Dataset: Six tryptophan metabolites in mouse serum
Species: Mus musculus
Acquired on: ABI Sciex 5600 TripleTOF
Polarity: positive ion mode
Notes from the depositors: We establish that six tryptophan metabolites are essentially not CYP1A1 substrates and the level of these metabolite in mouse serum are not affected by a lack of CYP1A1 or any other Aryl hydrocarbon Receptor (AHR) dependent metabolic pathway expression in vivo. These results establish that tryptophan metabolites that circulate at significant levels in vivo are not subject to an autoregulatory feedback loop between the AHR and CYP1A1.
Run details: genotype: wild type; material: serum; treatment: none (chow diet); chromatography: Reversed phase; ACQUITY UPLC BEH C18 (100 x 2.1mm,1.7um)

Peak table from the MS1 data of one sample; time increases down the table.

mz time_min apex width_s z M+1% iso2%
281.6611 15.93 2.6e3 13 - - -
815.6878 15.93 1.5e3 44 - - -
669.4332 15.97 2.8e3 16 2 67 -
683.4290 15.97 2.0e3 23 - - -
867.6463 15.97 1.7e3 16 - - -
790.6750 16.02 4.3e3 10 - - -
771.5689 16.02 3.3e3 16 - - -
799.0250 16.02 1.8e3 16 1 74 -
798.5363 16.02 1.5e3 10 - - -
478.3271 16.06 2.8e3 75 1 40 -
787.5960 16.06 2.5e3 21 1 56 -
636.4198 16.06 1.8e3 13 - - -
303.2304 16.15 1.9e4 8 1 24 -
782.0667 16.15 1.3e3 13 - - -
782.5659 16.19 2.7e5 88 1 79 -
550.3840 16.19 3.8e4 8 1 30 9
572.3667 16.19 3.5e3 13 - - -
336.2770 16.19 2.7e3 39 2 40 -
689.5553 16.23 7.7e3 41 1 45 -
793.5492 16.27 1.5e3 47 - - -
768.5756 16.32 2.4e3 16 - - -
383.3657 16.32 2.0e3 60 - - -
804.5480 16.36 3.5e4 60 1 46 -
781.5508 16.36 8.5e3 62 - - -
794.5653 16.36 3.7e3 60 - - -
429.3718 16.36 2.3e3 60 1 36 -
750.5380 16.36 2.0e3 75 - - -
798.5239 16.36 1.5e3 23 - - -
279.2309 16.40 4.7e4 10 1 22 -
335.1506 16.40 4.2e3 10 - - -
840.2791 16.40 1.5e3 49 - - -
865.5252 16.45 3.0e3 31 - - -
716.5191 16.45 1.9e3 80 - - -
792.5471 16.45 1.5e3 34 - - -
705.5850 16.49 1.8e3 47 - - -
283.2617 16.49 1.6e3 8 - - -
510.3898 16.53 9.8e3 8 - - -
419.7467 16.53 1.9e3 49 2 61 -
420.7500 16.53 1.6e3 44 - - -
410.7600 16.53 1.5e3 65 - - -
